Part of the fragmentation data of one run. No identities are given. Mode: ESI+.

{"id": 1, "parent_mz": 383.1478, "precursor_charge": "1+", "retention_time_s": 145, "mass_to_charge": [210.0904,343.1357,363.1422,383.1482], "rel": [1,31,14,100]}

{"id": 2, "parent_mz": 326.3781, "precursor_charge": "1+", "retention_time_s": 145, "mass_to_charge": [186.2218,326.3782], "rel": [2,100]}

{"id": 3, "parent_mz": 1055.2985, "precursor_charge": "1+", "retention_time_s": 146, "mass_to_charge": [73.0475,91.0580,149.0450,167.0556,221.0840,225.0431,239.0952,285.0099,299.0620,300.0629,355.0704,356.0714,359.0285,360.0302], "rel": [55,36,28,45,20,43,66,30,100,31,65,36,51,25]}

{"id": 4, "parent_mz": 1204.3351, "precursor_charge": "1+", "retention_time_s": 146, "mass_to_charge": [91.0579,149.0451,167.0556,221.0852,225.0431,239.0953,285.0101,299.0619,300.0623,301.0595,355.0702,356.0708,359.0288,360.0297], "rel": [33,28,55,26,55,83,29,100,27,20,56,20,64,24]}

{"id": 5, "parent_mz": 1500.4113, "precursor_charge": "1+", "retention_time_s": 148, "mass_to_charge": [149.0450,167.0556,221.0854,225.0430,239.0953,240.0962,285.0100,299.0620,300.0634,355.0703,356.0705,359.0288,360.0301,429.0901], "rel": [32,55,31,73,93,20,33,100,25,58,21,67,23,14]}

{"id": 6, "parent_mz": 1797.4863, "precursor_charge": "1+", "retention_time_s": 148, "mass_to_charge": [149.0451,167.0558,221.0845,225.0431,239.0952,240.0960,285.0097,299.0620,300.0618,301.0595,355.0704,356.0715,359.0290,360.0296], "rel": [29,49,31,68,100,27,28,91,28,18,44,20,54,22]}

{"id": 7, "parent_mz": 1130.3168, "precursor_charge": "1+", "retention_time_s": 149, "mass_to_charge": [91.0580,149.0449,167.0555,221.0853,225.0432,239.0954,285.0097,299.0620,300.0630,355.0700,356.0717,357.0670,359.0286,360.0290], "rel": [44,44,58,31,63,100,39,98,31,80,27,28,78,33]}

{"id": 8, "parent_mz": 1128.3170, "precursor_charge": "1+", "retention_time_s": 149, "mass_to_charge": [91.0580,149.0451,167.0556,221.0847,225.0433,239.0951,281.0515,285.0098,299.0622,344.9765,355.0703,359.0288,415.0370,429.0895], "rel": [33,32,44,30,53,88,15,37,100,16,88,87,18,24]}

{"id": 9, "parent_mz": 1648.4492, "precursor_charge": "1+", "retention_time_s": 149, "mass_to_charge": [149.0454,167.0557,221.0850,225.0432,239.0954,240.0954,285.0102,299.0619,300.0622,344.9769,355.0706,356.0711,359.0288,360.0290], "rel": [29,55,30,73,100,17,30,91,21,14,47,16,61,16]}

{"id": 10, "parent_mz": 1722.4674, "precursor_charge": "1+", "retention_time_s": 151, "mass_to_charge": [149.0451,167.0558,221.0846,225.0433,239.0953,240.0971,281.0525,285.0099,299.0623,300.0626,355.0705,356.0712,359.0287,360.0286], "rel": [28,49,33,72,92,15,14,33,100,23,44,14,54,19]}

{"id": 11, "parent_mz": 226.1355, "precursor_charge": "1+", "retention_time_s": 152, "mass_to_charge": [151.0887,184.0734,184.0894,208.1251,218.8292,226.1357], "rel": [1,1,1,1,1,100]}

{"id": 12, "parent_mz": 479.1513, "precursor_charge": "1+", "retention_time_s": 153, "mass_to_charge": [97.0112,479.1512], "rel": [100,7]}

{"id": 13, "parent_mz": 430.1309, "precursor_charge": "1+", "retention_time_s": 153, "mass_to_charge": [97.0111,430.1314], "rel": [100,6]}

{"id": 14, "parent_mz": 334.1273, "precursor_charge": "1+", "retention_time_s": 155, "mass_to_charge": [294.1152,314.1214,334.1276], "rel": [100,73,35]}

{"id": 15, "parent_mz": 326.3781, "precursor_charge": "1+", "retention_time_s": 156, "mass_to_charge": [186.2221,326.3782], "rel": [2,100]}

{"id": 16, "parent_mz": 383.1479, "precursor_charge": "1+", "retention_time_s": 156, "mass_to_charge": [210.0901,327.0790,343.1358,363.1418,383.1482], "rel": [1,2,27,15,100]}

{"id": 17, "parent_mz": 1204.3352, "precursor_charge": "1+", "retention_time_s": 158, "mass_to_charge": [91.0579,149.0449,167.0557,221.0841,225.0431,239.0952,240.0959,285.0098,299.0620,300.0625,355.0704,356.0716,359.0290,360.0285], "rel": [35,29,61,30,63,81,21,28,100,30,55,21,72,30]}

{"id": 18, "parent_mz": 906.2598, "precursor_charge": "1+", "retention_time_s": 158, "mass_to_charge": [73.0475,91.0579,149.0447,167.0556,221.0853,225.0432,239.0950,285.0101,299.0620,341.0177,355.0699,359.0286,415.0353,429.0902], "rel": [46,64,20,44,20,45,65,42,83,15,75,100,16,36]}

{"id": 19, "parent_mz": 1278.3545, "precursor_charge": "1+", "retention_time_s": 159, "mass_to_charge": [91.0579,149.0452,167.0557,221.0848,225.0431,239.0954,240.0964,285.0100,299.0620,300.0632,355.0705,356.0704,359.0292,360.0290], "rel": [24,30,61,32,61,100,20,36,100,27,63,26,67,27]}

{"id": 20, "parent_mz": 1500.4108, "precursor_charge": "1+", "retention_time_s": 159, "mass_to_charge": [149.0452,167.0558,216.3789,221.0851,225.0432,239.0955,240.0957,285.0100,299.0621,300.0624,355.0703,356.0709,359.0291,360.0301], "rel": [33,58,25,31,62,100,17,37,100,27,63,17,70,17]}

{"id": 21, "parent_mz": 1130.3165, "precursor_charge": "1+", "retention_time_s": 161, "mass_to_charge": [91.0580,149.0454,167.0558,221.0849,225.0431,239.0953,285.0106,299.0620,300.0636,355.0705,356.0709,357.0683,359.0287,360.0296], "rel": [38,41,55,28,61,90,36,100,31,71,33,28,79,32]}

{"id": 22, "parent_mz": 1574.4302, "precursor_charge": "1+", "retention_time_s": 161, "mass_to_charge": [149.0451,167.0557,221.0852,225.0431,239.0953,240.0954,285.0093,299.0620,300.0630,344.9778,355.0699,356.0719,359.0291,360.0292], "rel": [25,51,31,62,100,17,32,96,23,14,49,14,65,19]}

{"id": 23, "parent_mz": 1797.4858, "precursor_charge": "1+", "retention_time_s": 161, "mass_to_charge": [149.0452,167.0557,215.7017,221.0845,225.0433,239.0952,240.0961,285.0104,299.0620,300.0630,355.0708,356.0721,359.0287,360.0289], "rel": [34,50,24,37,84,99,23,28,100,36,51,17,53,22]}

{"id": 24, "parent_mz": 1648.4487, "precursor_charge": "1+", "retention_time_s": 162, "mass_to_charge": [149.0455,167.0558,215.3607,221.0846,225.0430,239.0952,240.0961,285.0095,299.0620,300.0630,344.9789,355.0710,359.0288,360.0285], "rel": [25,57,41,30,74,100,19,30,94,26,16,47,64,19]}

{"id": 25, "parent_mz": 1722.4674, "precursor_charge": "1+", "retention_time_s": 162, "mass_to_charge": [149.0452,167.0557,221.0848,225.0431,239.0952,240.0963,285.0098,299.0620,300.0625,344.9769,355.0708,356.0704,359.0291,360.0295], "rel": [23,54,30,83,100,17,28,99,22,14,47,15,61,15]}

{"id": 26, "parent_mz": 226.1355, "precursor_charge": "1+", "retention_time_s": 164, "mass_to_charge": [151.0879,184.0889,208.1254,226.1358], "rel": [1,1,1,100]}

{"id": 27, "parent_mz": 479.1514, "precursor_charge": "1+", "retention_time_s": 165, "mass_to_charge": [97.0112,479.1518], "rel": [100,7]}

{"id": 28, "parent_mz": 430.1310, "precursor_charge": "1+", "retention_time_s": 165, "mass_to_charge": [97.0112,430.1320], "rel": [100,6]}

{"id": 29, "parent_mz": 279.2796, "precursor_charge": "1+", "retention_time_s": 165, "mass_to_charge": [201.0471,219.0568,279.2797], "rel": [1,1,100]}

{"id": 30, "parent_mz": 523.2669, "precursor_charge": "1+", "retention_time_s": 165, "mass_to_charge": [97.0110,104.1074,105.1107,184.0733,185.0771,186.0780,359.1831,375.1763,505.2532,523.2672], "rel": [1,1,1,2,1,1,3,1,1,100]}

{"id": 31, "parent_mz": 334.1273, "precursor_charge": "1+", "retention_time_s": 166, "mass_to_charge": [294.1152,314.1214,334.1277], "rel": [100,77,37]}

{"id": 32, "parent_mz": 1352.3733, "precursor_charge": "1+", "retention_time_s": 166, "mass_to_charge": [149.0449,167.0556,221.0850,225.0433,239.0951,240.0957,285.0101,299.0622,300.0630,355.0701,356.0721,359.0288,360.0297,361.0262], "rel": [28,62,25,58,94,18,31,100,24,63,25,64,19,19]}

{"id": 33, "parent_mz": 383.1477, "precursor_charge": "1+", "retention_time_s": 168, "mass_to_charge": [343.1355,363.1416,383.1480], "rel": [31,14,100]}

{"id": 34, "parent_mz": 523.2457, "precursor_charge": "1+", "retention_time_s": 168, "mass_to_charge": [104.1075,184.0733,289.1053,315.9106,359.1853,375.1790,389.9557], "rel": [28,60,38,27,100,59,33]}

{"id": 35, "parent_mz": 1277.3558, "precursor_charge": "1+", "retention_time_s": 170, "mass_to_charge": [149.0451,167.0557,215.1779,221.0848,225.0433,239.0952,285.0102,299.0621,300.0623,355.0707,356.0712,359.0291,360.0289,415.0376], "rel": [28,57,21,26,55,86,32,100,24,55,23,64,21,19]}

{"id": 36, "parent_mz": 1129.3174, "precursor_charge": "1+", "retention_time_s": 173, "mass_to_charge": [91.0579,149.0450,167.0558,221.0852,225.0434,239.0951,285.0103,299.0620,300.0623,355.0702,356.0707,359.0289,360.0298,429.0883], "rel": [45,30,55,28,63,93,37,100,34,74,34,89,28,20]}

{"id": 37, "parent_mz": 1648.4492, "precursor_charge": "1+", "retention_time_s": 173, "mass_to_charge": [149.0451,167.0556,221.0852,225.0434,239.0952,240.0953,285.0095,299.0622,300.0636,355.0702,356.0704,359.0291,360.0308,415.0370], "rel": [34,50,33,73,95,15,28,100,25,56,18,65,16,15]}

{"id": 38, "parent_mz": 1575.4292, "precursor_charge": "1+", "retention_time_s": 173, "mass_to_charge": [149.0452,167.0556,221.0847,225.0430,239.0953,240.0965,285.0099,299.0623,300.0626,355.0709,356.0694,359.0291,360.0298,361.0269], "rel": [31,63,27,77,100,33,35,96,38,50,24,63,20,20]}

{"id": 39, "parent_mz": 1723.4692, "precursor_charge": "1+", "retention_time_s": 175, "mass_to_charge": [149.0453,167.0557,216.2667,221.0849,225.0432,239.0953,240.0959,285.0101,299.0620,300.0624,355.0708,356.0714,359.0285,360.0314], "rel": [31,53,22,31,70,100,30,31,89,33,43,20,55,23]}

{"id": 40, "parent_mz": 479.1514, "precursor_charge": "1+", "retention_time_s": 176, "mass_to_charge": [97.0112,479.1526], "rel": [100,7]}

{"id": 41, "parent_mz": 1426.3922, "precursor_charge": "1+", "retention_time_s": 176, "mass_to_charge": [149.0450,167.0558,221.0850,225.0434,239.0954,240.0959,285.0097,299.0620,300.0626,355.0706,356.0706,359.0289,360.0295,429.0896], "rel": [29,62,25,70,100,21,32,99,21,65,18,64,22,17]}

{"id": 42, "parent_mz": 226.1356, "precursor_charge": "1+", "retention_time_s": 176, "mass_to_charge": [151.0884,184.0735,208.1241,218.8456,226.1358], "rel": [1,1,1,1,100]}

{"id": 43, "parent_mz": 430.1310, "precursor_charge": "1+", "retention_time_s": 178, "mass_to_charge": [97.0112,430.1313], "rel": [100,6]}

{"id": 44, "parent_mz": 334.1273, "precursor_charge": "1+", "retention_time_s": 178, "mass_to_charge": [294.1151,314.1214,334.1276], "rel": [100,75,35]}

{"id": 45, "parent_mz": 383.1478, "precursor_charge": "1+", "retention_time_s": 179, "mass_to_charge": [215.0577,343.1357,360.0285,363.1419,383.1482], "rel": [4,30,1,14,100]}

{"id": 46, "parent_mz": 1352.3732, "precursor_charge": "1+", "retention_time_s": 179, "mass_to_charge": [149.0449,167.0556,221.0851,225.0432,239.0954,240.0961,285.0099,299.0618,300.0620,355.0702,356.0692,359.0289,360.0283,361.0264], "rel": [32,63,28,73,89,22,34,100,28,60,21,64,20,18]}

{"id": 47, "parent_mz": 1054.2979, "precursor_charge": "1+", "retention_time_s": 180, "mass_to_charge": [73.0475,91.0580,149.0452,167.0557,215.1926,221.0847,225.0431,239.0952,281.0513,285.0101,299.0620,355.0703,359.0291,415.0366], "rel": [55,23,34,38,26,29,43,72,20,36,100,94,61,21]}

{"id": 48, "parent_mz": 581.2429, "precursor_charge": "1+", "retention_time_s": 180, "mass_to_charge": [57.0706,83.0498,147.1170,215.2047,239.0467,295.1097,337.0239,393.0864,413.0565,469.1182,525.1810,581.2438], "rel": [24,15,17,4,15,4,75,48,5,36,100,92]}

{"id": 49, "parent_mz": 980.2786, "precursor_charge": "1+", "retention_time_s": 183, "mass_to_charge": [73.0475,91.0579,149.0453,167.0557,215.1931,225.0430,239.0954,285.0102,299.0623,344.9754,355.0707,359.0291,415.0375,429.0896], "rel": [41,31,29,37,33,40,56,24,100,18,45,72,22,19]}

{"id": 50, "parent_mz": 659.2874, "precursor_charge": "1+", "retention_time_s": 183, "mass_to_charge": [59.9320,60.9151,71.0860,89.0603,133.0865,184.0746,195.7650,205.8207,373.3404,391.1675,659.2883], "rel": [1,1,1,2,1,1,1,1,1,1,100]}

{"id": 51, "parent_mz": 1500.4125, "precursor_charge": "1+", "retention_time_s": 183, "mass_to_charge": [149.0451,167.0558,221.0848,225.0432,239.0951,240.0961,285.0102,299.0620,300.0622,344.9752,355.0700,356.0703,359.0290,360.0289], "rel": [33,55,36,63,94,15,31,100,25,16,57,18,66,17]}

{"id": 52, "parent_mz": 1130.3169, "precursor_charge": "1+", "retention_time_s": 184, "mass_to_charge": [91.0579,149.0451,167.0558,221.0849,225.0432,239.0953,285.0091,299.0623,300.0639,355.0704,356.0700,359.0283,360.0295,361.0266], "rel": [37,31,52,25,55,86,29,100,28,78,29,67,30,22]}

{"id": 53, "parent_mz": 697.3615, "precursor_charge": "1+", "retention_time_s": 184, "mass_to_charge": [60.0816,60.9151,144.0290,177.0345,351.7744,393.0862,490.2853,525.1785,581.2444,591.8914,637.3066,682.0084], "rel": [81,25,12,13,14,36,15,45,100,14,37,18]}

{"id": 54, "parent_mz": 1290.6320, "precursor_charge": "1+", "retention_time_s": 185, "mass_to_charge": [337.0243,393.0862,469.1200,525.1809,581.2435,637.3063], "rel": [7,11,4,33,100,80]}

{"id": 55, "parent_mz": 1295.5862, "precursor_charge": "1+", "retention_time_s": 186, "mass_to_charge": [659.2882], "rel": [100]}

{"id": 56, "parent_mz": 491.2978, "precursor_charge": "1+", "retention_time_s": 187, "mass_to_charge": [67.0373,97.0477,109.0476,125.0424,127.0582,133.1017,173.1156,195.1209,217.1591,257.1364,343.2096,422.8045,491.2987], "rel": [1,3,4,3,2,4,1,10,10,5,30,2,100]}

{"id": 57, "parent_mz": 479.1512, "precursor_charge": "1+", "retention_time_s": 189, "mass_to_charge": [97.0112,479.1519], "rel": [100,7]}

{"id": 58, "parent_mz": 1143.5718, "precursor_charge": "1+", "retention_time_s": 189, "mass_to_charge": [507.2728], "rel": [100]}

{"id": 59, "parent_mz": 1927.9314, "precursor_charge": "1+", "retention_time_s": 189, "mass_to_charge": [337.0238,393.0871,525.1813,526.1836,581.2436,582.2473,637.3065,638.3099], "rel": [5,7,27,6,91,29,100,37]}

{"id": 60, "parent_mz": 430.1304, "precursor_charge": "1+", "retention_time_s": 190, "mass_to_charge": [97.0112,430.1322], "rel": [100,5]}

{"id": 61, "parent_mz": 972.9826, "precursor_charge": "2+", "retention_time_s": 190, "mass_to_charge": [337.0231,393.0874,469.1145,525.1813,526.1813,581.2438,582.2469,637.3063,638.3098], "rel": [5,7,4,26,5,100,25,99,30]}

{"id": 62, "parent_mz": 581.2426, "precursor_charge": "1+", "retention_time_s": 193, "mass_to_charge": [57.0706,83.0497,147.1171,215.1724,215.2075,239.0472,295.1100,337.0238,393.0866,413.0537,469.1184,525.1807,581.2433], "rel": [26,20,21,5,5,17,5,93,49,7,40,100,90]}

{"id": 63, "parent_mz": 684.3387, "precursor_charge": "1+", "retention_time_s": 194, "mass_to_charge": [216.9639,643.3144,661.3253], "rel": [6,86,100]}

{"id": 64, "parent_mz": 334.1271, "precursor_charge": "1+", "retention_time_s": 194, "mass_to_charge": [294.1151,314.1213,334.1276], "rel": [100,75,36]}

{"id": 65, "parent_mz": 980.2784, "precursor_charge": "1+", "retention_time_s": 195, "mass_to_charge": [73.0475,91.0580,149.0452,167.0556,221.0849,225.0430,239.0953,285.0103,299.0621,344.9769,355.0698,359.0291,415.0373,429.0878], "rel": [43,31,28,41,18,37,57,24,100,16,48,74,22,19]}

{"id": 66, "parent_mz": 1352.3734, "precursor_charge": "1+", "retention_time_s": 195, "mass_to_charge": [149.0452,167.0556,221.0846,225.0432,239.0953,240.0959,285.0091,299.0623,300.0619,355.0701,356.0703,357.0679,359.0289,360.0296], "rel": [27,52,30,63,92,20,33,100,29,59,24,17,60,23]}

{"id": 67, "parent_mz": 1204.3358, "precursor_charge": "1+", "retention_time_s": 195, "mass_to_charge": [91.0579,149.0451,167.0557,221.0846,225.0432,239.0954,285.0104,299.0620,300.0629,355.0700,356.0710,359.0290,360.0294,361.0266], "rel": [40,30,63,24,62,87,32,100,32,54,22,76,24,22]}

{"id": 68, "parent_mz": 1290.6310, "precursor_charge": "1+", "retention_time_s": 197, "mass_to_charge": [337.0229,393.0865,469.1183,525.1812,581.2435,637.3065], "rel": [7,9,5,34,100,90]}

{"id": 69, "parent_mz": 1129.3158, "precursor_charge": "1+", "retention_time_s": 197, "mass_to_charge": [91.0580,149.0452,167.0558,221.0847,225.0432,239.0953,285.0100,299.0621,300.0634,355.0707,356.0708,359.0290,360.0301,429.0899], "rel": [40,41,53,28,61,93,38,100,26,87,36,93,34,28]}

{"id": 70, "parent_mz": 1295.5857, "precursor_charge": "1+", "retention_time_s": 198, "mass_to_charge": [659.2883], "rel": [100]}

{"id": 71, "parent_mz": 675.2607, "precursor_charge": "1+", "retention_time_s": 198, "mass_to_charge": [55.0678,184.0730,439.1640,675.2573], "rel": [17,32,23,100]}

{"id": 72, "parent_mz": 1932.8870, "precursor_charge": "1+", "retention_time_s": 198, "mass_to_charge": [659.2882,660.2916], "rel": [100,40]}

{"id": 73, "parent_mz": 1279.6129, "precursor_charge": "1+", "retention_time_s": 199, "mass_to_charge": [643.3148,661.3256], "rel": [71,100]}

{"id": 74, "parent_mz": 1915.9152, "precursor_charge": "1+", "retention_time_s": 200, "mass_to_charge": [642.3136,643.3148,660.3232,661.3253,1279.6156], "rel": [5,70,7,100,18]}

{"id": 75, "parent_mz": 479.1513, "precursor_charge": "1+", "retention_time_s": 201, "mass_to_charge": [97.0112,479.1532], "rel": [100,6]}

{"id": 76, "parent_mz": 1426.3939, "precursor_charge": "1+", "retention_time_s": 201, "mass_to_charge": [104.1073,149.0451,167.0560,221.0846,225.0434,239.0953,240.0954,285.0098,299.0620,300.0626,355.0703,356.0692,359.0287,360.0298], "rel": [15,26,49,25,62,82,17,28,100,24,51,20,58,17]}

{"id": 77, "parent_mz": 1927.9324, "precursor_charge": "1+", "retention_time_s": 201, "mass_to_charge": [337.0239,393.0864,469.1193,525.1812,526.1846,581.2437,582.2471,637.3063,638.3097], "rel": [5,9,5,30,8,94,29,100,39]}

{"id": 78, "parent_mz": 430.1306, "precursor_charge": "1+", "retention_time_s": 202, "mass_to_charge": [97.0112,430.1321], "rel": [100,6]}

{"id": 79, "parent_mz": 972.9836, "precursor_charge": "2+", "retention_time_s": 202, "mass_to_charge": [216.6345,337.0249,393.0853,469.1178,525.1813,526.1846,581.2441,582.2477,637.3069,638.3098], "rel": [6,5,8,4,26,6,100,24,99,30]}

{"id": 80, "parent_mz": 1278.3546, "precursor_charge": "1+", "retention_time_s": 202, "mass_to_charge": [149.0451,167.0557,221.0851,225.0433,239.0951,285.0099,299.0622,355.0705,359.0289,582.2473,583.2499,584.2527,642.3137,660.3242], "rel": [9,18,10,19,24,9,30,18,21,10,11,9,74,100]}

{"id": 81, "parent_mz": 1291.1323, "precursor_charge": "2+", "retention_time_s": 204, "mass_to_charge": [216.4117,393.0873,525.1816,581.2440,582.2479,637.3069,638.3104], "rel": [4,4,20,86,17,100,25]}

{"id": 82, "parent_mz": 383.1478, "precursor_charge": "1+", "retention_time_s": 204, "mass_to_charge": [210.0909,343.1358,360.0285,363.1419,383.1483], "rel": [1,28,1,15,100]}

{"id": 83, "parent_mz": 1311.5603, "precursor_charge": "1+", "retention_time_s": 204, "mass_to_charge": [104.1074,659.2899,675.2607,706.8162], "rel": [15,16,100,4]}

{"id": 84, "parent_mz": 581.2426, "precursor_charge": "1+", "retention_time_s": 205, "mass_to_charge": [57.0706,83.0498,147.1171,215.1819,239.0473,295.1102,337.0240,393.0869,413.0562,469.1184,525.1813,581.2438], "rel": [27,16,22,8,16,4,91,48,6,38,100,89]}

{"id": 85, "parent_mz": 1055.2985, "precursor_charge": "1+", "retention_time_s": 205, "mass_to_charge": [73.0475,91.0580,149.0451,167.0555,221.0849,225.0433,239.0954,285.0104,299.0620,300.0624,355.0702,356.0700,359.0293,360.0283], "rel": [75,31,45,47,32,52,83,37,100,39,85,44,62,29]}

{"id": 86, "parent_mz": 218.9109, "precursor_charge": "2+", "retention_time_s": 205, "mass_to_charge": [60.7035,107.0859,121.1015,135.0556,135.1169,159.1168,161.0960,171.0921,173.1327,177.1276,198.0731,201.1273,216.0830,216.2275], "rel": [25,25,40,29,25,52,33,30,37,50,24,46,25,100]}

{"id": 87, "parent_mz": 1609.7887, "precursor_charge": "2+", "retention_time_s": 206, "mass_to_charge": [525.1815,526.1844,581.2438,582.2466,637.3063,638.3098,639.3126], "rel": [15,4,66,24,100,41,6]}

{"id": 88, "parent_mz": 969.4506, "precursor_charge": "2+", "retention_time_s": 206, "mass_to_charge": [642.3138,643.3144,644.3181,659.2881,660.2943,661.3250,662.3286,1279.6143,1280.6133], "rel": [4,42,8,100,22,63,12,9,4]}

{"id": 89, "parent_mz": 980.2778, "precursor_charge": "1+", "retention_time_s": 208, "mass_to_charge": [73.0475,91.0580,149.0450,167.0556,221.0843,225.0430,239.0952,281.0517,285.0097,299.0621,355.0701,359.0285,415.0369,429.0903], "rel": [50,32,30,41,25,42,58,20,26,100,48,77,24,20]}

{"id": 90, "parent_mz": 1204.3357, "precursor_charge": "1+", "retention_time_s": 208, "mass_to_charge": [91.0580,149.0450,167.0558,221.0845,225.0431,239.0951,285.0092,299.0619,300.0622,301.0595,355.0702,359.0291,360.0301,361.0262], "rel": [35,30,59,25,61,82,31,100,27,22,56,76,28,23]}

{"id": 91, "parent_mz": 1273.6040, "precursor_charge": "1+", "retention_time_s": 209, "mass_to_charge": [337.0242,393.0865,469.1177,525.1814,581.2438,637.3065], "rel": [10,11,6,32,100,46]}

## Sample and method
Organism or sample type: Danio rerio
MS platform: Thermo Q Exactive HF-X Orbitrap
Genotype: tango2 mutant
Method: reversed phase C18, positive/negative switching, lipidomics
Time: 4 weeks
Material: muscle
Run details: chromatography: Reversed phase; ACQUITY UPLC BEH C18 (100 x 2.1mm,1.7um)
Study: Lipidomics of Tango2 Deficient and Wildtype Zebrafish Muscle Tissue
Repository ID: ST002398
